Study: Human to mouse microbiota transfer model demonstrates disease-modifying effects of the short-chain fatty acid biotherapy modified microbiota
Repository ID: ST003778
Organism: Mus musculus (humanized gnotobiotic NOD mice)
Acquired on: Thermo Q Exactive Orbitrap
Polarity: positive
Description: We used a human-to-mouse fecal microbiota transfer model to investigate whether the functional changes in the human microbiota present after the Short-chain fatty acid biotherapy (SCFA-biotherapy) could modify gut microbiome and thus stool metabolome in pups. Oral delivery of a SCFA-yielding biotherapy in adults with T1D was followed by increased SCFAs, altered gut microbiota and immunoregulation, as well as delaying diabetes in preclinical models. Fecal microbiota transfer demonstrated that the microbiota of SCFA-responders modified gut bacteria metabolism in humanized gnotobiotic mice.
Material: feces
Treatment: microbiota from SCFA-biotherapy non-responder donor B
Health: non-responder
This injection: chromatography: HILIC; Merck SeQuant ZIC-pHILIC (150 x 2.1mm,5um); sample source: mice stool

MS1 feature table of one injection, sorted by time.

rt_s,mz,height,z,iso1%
974,389.1336,1.1e6,-,-
975,98.0602,3.3e6,-,-
975,463.2045,2.2e6,-,-
976,289.1632,1.8e6,-,-
976,456.2140,1.5e6,-,-
976,235.0931,1.3e6,-,-
977,329.1566,3.0e6,-,-
978,334.1615,4.7e6,-,-
978,261.1565,1.9e6,-,-
978,309.1296,1.7e6,-,-
979,345.1061,1.2e6,-,-
979,504.1932,1.0e6,-,-
980,192.1390,1.3e6,-,-
980,395.2028,1.2e6,-,-
981,271.1409,4.7e6,2,31
981,197.0985,2.0e6,-,-
982,262.1519,4.0e6,-,-
982,285.1572,1.7e6,-,-
983,267.1351,1.0e6,-,-
984,239.1508,1.4e6,-,-
984,234.1455,2.1e6,-,-
985,304.1620,3.4e6,1,13
985,325.1611,2.0e6,-,-
985,264.0720,1.8e6,-,-
985,284.1222,1.3e6,-,-
986,300.0961,4.8e6,1,13
987,317.1463,3.7e6,-,-
987,327.1069,3.4e6,-,-
987,261.0490,2.1e6,-,-
987,347.1686,1.1e6,-,-
988,326.0496,3.4e6,-,-
988,234.1090,1.1e6,-,-
988,402.2023,1.0e6,-,-
988,282.1935,1.0e6,-,-
988,277.1514,9.8e5,-,-
989,361.1849,2.4e6,-,-
989,416.2159,1.2e6,-,-
990,404.2148,3.5e6,1,23
990,329.0982,2.8e6,1,13
990,148.0972,2.5e6,-,-
991,278.0876,1.5e6,-,-
992,366.1880,1.6e6,1,23
992,301.1167,1.3e6,1,34
992,253.1189,1.2e6,-,-
992,219.0982,1.0e6,-,-
993,205.0825,1.6e6,-,-
993,275.1724,1.1e6,-,-
994,531.2693,1.1e6,1,52
995,276.1555,4.5e6,-,-
995,377.1551,2.7e6,1,26
995,335.1010,1.0e6,-,-
996,204.1349,2.0e6,-,-
998,285.1814,1.3e6,-,-
998,246.1090,1.1e6,-,-
998,466.2159,1.1e6,-,-
1000,349.1247,1.4e6,-,-
1001,393.2139,2.8e6,1,23
1001,176.8759,2.5e6,-,-
1001,188.1764,1.8e6,-,-
1001,372.1154,1.3e6,-,-
1001,471.2195,1.3e6,-,-
1002,160.9018,2.2e6,-,-
1002,344.1824,1.1e6,-,-
1003,250.0515,5.3e6,-,-
1004,230.6118,2.3e6,2,26
1004,362.6383,1.1e6,-,-
1005,350.1459,2.4e6,-,-
1006,202.6335,1.3e6,-,-
1006,286.1519,1.2e6,-,-
1007,308.1713,1.8e6,-,-
1007,403.2557,1.4e6,-,-
1008,310.1766,1.4e6,-,-
1008,202.1319,5.2e6,-,-
1008,257.0903,3.5e6,1,13
1008,94.9298,2.5e6,-,-
1008,163.0801,2.3e6,-,-
1008,146.1655,1.0e6,-,-
1009,522.2037,3.5e6,-,-
1009,132.1022,2.9e6,-,-
1010,543.1336,1.9e6,-,-
1010,205.1191,1.3e6,-,-
1011,181.0905,1.8e6,-,-
1011,247.1047,1.6e6,-,-
1012,347.2293,2.5e6,-,-
1013,285.0966,1.1e6,-,-
1015,218.0431,3.2e6,1,11
1015,448.2050,2.1e6,-,-
1016,144.0659,4.4e6,-,-
1016,248.1444,2.3e6,-,-
1016,244.1296,1.1e6,-,-
1017,227.1143,1.3e6,-,-
1017,272.6586,1.1e6,-,-
1017,309.0867,1.1e6,-,-
1018,320.1099,1.5e6,-,-
1018,563.2300,1.5e6,-,-
1019,584.1596,3.6e6,1,26
1019,555.2407,1.2e6,-,-
1019,308.1286,1.1e6,-,-
1019,546.2039,1.0e6,-,-
1019,437.2403,2.2e6,1,39
